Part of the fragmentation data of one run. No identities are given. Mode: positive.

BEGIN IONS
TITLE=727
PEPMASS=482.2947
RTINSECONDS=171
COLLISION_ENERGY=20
126.0224 144
223.0608 133
339.2646 155
429.2976 361
464.2837 999
465.2864 237
466.2867 115
END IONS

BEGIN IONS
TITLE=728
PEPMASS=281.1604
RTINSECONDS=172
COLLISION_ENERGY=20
89.0595 999
133.0861 488
END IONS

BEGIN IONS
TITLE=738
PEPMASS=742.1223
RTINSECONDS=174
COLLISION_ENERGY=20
73.0282 186
87.0797 264
89.0592 999
101.0593 221
101.0963 191
103.0752 716
133.0851 782
147.1005 472
159.1381 247
191.1259 256
END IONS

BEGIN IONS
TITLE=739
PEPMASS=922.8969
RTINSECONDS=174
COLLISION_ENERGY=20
89.0597 851
103.0751 781
371.1006 999
END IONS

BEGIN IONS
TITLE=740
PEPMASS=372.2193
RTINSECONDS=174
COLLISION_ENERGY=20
89.0595 575
103.0391 999
109.0644 685
117.0542 533
355.1993 508
END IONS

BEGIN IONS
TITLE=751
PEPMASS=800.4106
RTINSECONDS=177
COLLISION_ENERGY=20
89.0593 275
101.0966 80
103.0753 202
133.0854 197
147.1010 113
177.1103 82
191.1254 76
301.1179 999
302.1211 200
800.4165 147
END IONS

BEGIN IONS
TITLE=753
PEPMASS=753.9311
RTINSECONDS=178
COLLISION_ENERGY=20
73.0644 168
89.0592 999
103.0755 548
115.1119 218
133.0851 587
145.1213 205
147.1002 564
159.1367 175
177.1126 234
191.1261 419
END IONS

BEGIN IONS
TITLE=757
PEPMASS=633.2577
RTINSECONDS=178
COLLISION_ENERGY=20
89.0602 203
103.0756 109
133.0854 86
147.1000 76
299.1379 97
301.1174 999
302.1201 173
633.2534 85
END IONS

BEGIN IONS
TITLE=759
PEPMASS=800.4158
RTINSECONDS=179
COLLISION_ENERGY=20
87.0804 61
89.0596 201
103.0754 171
131.1079 67
133.0856 215
147.1002 183
191.1260 97
301.1178 999
302.1194 217
800.4124 154
END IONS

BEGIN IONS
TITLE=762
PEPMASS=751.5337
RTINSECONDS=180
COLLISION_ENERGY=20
87.0800 214
89.0596 999
101.0963 166
103.0751 615
133.0849 696
147.1006 442
159.1376 168
177.1106 219
191.1255 183
301.1163 237
END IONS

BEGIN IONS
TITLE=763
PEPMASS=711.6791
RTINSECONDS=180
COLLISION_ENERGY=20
87.0799 171
89.0592 999
103.0754 578
133.0853 599
145.1208 161
147.1012 426
177.1108 239
191.1277 261
205.1412 185
301.1187 176
END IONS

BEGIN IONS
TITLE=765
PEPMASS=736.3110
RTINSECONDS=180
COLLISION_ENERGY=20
89.0595 999
101.0583 189
101.0952 244
103.0754 464
133.0854 669
145.1229 189
147.1001 394
177.1101 203
191.1265 177
301.1176 346
END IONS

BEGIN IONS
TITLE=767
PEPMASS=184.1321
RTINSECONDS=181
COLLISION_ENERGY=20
89.0594 999
END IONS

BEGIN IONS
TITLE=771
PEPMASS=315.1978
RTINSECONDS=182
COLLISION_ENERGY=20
269.1268 999
315.1963 863
END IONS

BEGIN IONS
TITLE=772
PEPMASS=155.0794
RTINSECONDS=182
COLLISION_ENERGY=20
82.0651 455
95.0852 724
109.0758 999
128.0698 749
END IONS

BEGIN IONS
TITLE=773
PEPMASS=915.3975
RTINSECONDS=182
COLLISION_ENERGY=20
89.0605 70
103.0749 64
147.0999 67
583.2553 999
584.2582 422
585.2600 107
END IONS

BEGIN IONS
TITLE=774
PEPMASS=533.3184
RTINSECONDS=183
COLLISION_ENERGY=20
89.0602 213
337.2532 196
462.2672 999
463.2679 281
480.2775 521
481.2822 178
498.2845 359
499.2903 276
516.3005 656
517.3029 201
END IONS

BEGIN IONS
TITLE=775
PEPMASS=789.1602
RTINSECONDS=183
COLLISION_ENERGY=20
87.0433 213
87.0797 297
89.0598 999
101.0961 327
103.0752 693
133.0852 712
145.1209 247
147.1004 492
191.1277 398
301.1146 281
END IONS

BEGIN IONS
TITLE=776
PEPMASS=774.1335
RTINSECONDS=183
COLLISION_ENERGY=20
89.0594 999
101.0609 261
101.0957 315
103.0754 704
131.1064 201
133.0850 621
147.1001 438
161.1157 194
177.1125 277
191.1261 303
END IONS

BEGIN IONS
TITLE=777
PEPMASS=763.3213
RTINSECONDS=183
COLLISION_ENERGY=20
73.0648 217
87.0440 255
89.0594 999
103.0754 480
133.0854 680
145.1225 259
147.1007 361
177.1107 243
191.1274 251
301.1162 264
END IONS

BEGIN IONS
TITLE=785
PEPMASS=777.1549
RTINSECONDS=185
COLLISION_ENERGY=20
87.0438 241
89.0596 999
101.0968 239
103.0753 480
133.0852 468
147.1013 397
177.1106 278
191.1264 258
301.1193 195
371.1039 263
END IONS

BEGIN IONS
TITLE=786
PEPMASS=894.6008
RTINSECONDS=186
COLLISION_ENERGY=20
87.0798 335
89.0587 999
103.0750 366
133.0847 441
301.1145 927
464.2838 546
482.2946 821
500.3069 885
583.2520 387
END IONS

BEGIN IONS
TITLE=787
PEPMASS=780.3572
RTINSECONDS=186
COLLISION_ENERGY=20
87.0804 296
89.0592 999
101.0950 255
103.0758 570
133.0862 861
147.1008 416
159.1366 282
177.1115 388
191.1268 348
301.1203 347
END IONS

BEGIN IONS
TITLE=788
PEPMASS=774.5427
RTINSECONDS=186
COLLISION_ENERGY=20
87.0438 263
89.0596 999
101.0589 247
103.0759 694
129.0905 242
133.0853 784
147.1015 484
177.1102 478
191.1263 283
774.5349 296
END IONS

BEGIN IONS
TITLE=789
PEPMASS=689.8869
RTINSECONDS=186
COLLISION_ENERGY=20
87.0432 251
87.0796 157
89.0594 999
103.0757 498
133.0857 592
147.1002 404
177.1120 343
191.1272 254
205.1423 159
301.1173 337
END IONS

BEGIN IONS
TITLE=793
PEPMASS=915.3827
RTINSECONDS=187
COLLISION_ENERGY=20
89.0593 52
103.0751 52
133.0852 60
583.2555 999
584.2571 333
585.2623 101
END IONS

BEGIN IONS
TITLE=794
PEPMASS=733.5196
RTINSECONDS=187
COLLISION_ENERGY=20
87.0807 176
89.0592 999
101.0593 158
103.0749 499
115.1121 158
133.0849 720
147.1011 331
177.1122 195
191.1263 388
301.1187 236
END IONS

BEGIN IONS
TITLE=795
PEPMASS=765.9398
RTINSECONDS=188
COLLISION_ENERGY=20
89.0596 999
101.0949 243
103.0751 772
117.0901 218
133.0851 761
147.1006 466
159.1363 249
177.1117 387
191.1256 246
301.1174 305
END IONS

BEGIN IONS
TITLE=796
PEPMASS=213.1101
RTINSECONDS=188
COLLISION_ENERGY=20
89.0593 999
90.0624 113
107.0703 74
133.0855 325
154.1225 66
195.1214 300
196.1259 79
198.1491 67
END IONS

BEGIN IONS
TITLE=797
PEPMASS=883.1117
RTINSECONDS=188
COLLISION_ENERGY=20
89.0588 349
103.0744 184
133.0849 313
145.1226 165
583.2563 261
584.2504 169
603.5342 999
604.5376 453
605.5479 516
864.5611 181
END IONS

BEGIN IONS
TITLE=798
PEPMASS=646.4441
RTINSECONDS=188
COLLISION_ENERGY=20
89.0595 999
101.0597 311
103.0754 479
133.0852 818
191.1238 350
301.1153 357
END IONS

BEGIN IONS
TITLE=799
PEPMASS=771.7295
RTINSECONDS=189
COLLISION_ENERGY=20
87.0440 229
87.0813 264
89.0594 999
101.0587 278
101.0953 242
103.0753 607
133.0859 776
145.1226 291
147.1015 514
191.1271 353
END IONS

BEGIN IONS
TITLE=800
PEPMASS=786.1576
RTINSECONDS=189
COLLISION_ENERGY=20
89.0593 999
101.0589 227
101.0950 254
103.0754 510
133.0849 790
147.1008 548
191.1272 469
205.1424 231
301.1182 245
786.1485 280
END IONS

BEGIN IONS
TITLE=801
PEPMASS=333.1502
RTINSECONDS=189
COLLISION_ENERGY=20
186.0898 95
241.0963 496
242.1018 124
255.1125 708
256.1158 105
283.1079 490
284.1094 101
301.1176 999
302.1211 196
315.1350 140
END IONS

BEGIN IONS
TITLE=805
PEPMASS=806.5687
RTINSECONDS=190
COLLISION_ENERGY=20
87.0806 320
89.0595 992
101.0951 223
103.0747 481
117.0907 277
133.0852 999
147.1010 724
177.1103 290
191.1254 311
583.2519 200
END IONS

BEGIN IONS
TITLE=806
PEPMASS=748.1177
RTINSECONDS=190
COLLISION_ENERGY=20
87.0802 310
89.0595 999
101.0959 304
103.0756 620
133.0851 894
147.1010 407
177.1114 263
191.1268 267
205.1431 283
301.1187 242
END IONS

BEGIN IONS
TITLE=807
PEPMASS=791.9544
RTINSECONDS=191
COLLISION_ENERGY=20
87.0802 301
89.0595 999
101.0965 173
103.0750 554
117.0921 296
133.0844 702
147.1009 388
177.1099 390
191.1261 211
301.1187 220
END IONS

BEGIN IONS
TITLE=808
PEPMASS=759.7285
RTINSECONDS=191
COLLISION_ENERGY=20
87.0438 233
87.0800 263
89.0592 999
101.0598 204
103.0750 552
133.0853 890
147.1010 622
177.1109 199
191.1266 331
205.1417 197
END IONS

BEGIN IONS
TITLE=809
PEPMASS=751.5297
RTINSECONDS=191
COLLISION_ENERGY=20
89.0595 999
101.0600 143
101.0964 177
103.0756 363
115.1117 155
133.0859 486
145.1209 160
147.1009 309
177.1110 215
191.1280 231
END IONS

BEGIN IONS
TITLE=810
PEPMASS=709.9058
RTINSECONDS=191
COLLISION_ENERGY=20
87.0803 204
89.0599 999
101.0594 199
101.0960 224
103.0753 712
115.1118 173
133.0848 595
147.1012 386
177.1120 226
191.1275 317
END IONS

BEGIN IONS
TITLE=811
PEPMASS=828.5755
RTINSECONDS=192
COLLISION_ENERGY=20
89.0590 734
103.0749 342
115.1110 268
133.0854 384
147.1006 201
159.1385 190
177.1113 245
205.1419 206
333.1440 999
583.2545 296
END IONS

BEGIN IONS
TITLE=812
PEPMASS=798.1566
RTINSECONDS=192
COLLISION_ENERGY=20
89.0594 638
103.0754 357
133.0848 424
145.1225 147
147.1013 217
177.1114 147
191.1250 193
301.1180 999
302.1211 230
583.2554 229
END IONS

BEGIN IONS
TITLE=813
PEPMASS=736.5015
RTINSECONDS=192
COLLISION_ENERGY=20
87.0441 213
89.0595 999
101.0598 199
103.0749 474
115.1110 162
133.0853 675
147.1009 509
177.1103 233
191.1272 225
301.1179 219
END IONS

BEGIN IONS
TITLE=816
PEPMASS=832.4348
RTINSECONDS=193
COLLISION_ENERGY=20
87.0434 65
89.0596 246
101.0961 85
103.0747 175
133.0846 199
147.1015 88
177.1115 82
333.1436 999
334.1479 209
583.2574 113
END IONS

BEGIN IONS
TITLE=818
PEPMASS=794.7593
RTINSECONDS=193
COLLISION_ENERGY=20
89.0593 999
101.0965 243
103.0754 660
133.0858 737
147.1005 509
159.1368 231
177.1121 298
191.1264 340
333.1429 292
792.5493 287
END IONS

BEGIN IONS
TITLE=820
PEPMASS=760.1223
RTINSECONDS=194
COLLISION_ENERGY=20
85.0653 206
87.0803 206
89.0596 999
103.0761 557
133.0854 960
147.1011 606
159.1373 235
161.1172 240
177.1098 325
191.1267 501
END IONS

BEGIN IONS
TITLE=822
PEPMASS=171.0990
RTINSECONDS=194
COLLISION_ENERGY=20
79.0538 893
107.0852 999
END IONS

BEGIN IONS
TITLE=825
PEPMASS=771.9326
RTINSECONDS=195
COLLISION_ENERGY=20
87.0808 316
89.0593 999
101.0958 238
103.0748 561
133.0854 746
147.1013 455
161.1187 346
177.1111 222
191.1273 277
333.1444 298
END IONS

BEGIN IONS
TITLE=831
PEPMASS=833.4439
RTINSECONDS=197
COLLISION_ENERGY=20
89.0595 51
101.0959 28
103.0744 39
133.0857 57
147.1010 54
333.1439 999
334.1469 232
335.1509 27
583.2526 47
833.4346 40
END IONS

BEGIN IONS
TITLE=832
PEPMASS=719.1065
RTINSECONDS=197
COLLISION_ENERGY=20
87.0443 235
87.0813 221
89.0597 999
101.0971 232
103.0748 643
117.0912 261
133.0855 713
147.1009 405
177.1119 228
191.1268 236
END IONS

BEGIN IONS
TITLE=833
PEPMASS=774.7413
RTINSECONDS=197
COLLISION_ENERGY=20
87.0440 190
87.0799 329
89.0595 999
103.0759 392
115.1112 184
133.0850 809
147.1010 342
177.1120 188
333.1452 226
583.2549 261
END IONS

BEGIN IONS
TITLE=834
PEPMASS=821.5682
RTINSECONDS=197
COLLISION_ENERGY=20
87.0806 105
89.0594 325
101.0965 110
103.0754 175
133.0854 218
147.1007 179
191.1250 138
333.1443 171
583.2546 999
584.2579 377
END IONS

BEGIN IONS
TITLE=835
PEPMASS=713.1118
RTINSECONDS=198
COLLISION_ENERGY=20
87.0806 142
89.0596 999
103.0751 391
129.0906 146
133.0857 710
147.1009 297
159.1363 176
177.1098 253
191.1263 200
205.1413 139
END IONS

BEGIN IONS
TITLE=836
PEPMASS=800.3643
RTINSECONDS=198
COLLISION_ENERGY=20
89.0592 821
103.0757 384
133.0848 588
147.0997 337
177.1109 203
191.1256 296
301.1178 999
302.1212 230
333.1445 523
583.2538 295
END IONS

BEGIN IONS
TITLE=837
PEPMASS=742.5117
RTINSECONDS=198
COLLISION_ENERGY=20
87.0808 210
89.0594 999
101.0958 167
103.0753 336
117.0904 205
133.0847 569
147.1006 275
177.1113 205
191.1273 244
333.1435 594
END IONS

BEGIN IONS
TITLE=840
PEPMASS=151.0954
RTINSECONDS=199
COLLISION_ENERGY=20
89.0598 999
END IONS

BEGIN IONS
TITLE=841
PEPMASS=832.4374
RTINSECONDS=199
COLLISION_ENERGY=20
87.0805 20
89.0592 57
103.0752 42
133.0851 43
333.1435 999
334.1473 162
335.1509 35
583.2527 35
832.4384 88
END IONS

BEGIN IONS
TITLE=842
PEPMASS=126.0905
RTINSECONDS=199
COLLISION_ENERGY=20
98.0601 796
126.0904 999
END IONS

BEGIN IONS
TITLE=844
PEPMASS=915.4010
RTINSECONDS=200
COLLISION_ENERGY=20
89.0598 64
133.0852 35
333.1436 50
583.2548 999
584.2571 451
585.2625 111
END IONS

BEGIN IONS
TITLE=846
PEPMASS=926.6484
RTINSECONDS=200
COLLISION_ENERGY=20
89.0593 589
103.0749 336
133.0850 282
333.1444 999
583.2551 633
END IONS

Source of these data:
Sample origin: Homo sapiens
Mass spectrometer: Bruker Impact II QqTOF
Preparation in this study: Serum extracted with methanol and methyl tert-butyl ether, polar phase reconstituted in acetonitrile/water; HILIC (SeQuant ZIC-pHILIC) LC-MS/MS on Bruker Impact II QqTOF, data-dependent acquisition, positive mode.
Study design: Serum metabolomics of adults with NAFLD-related cirrhosis, grouped as compensated or decompensated at baseline. The study asks whether serum metabolic signatures support gut microbial signatures of hepatic decompensation.
Clinical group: decompensated NAFLD-related cirrhosis
Method: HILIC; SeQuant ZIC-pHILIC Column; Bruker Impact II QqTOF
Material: serum
Dataset: Cirrhosis-related metabolomics study
Accession: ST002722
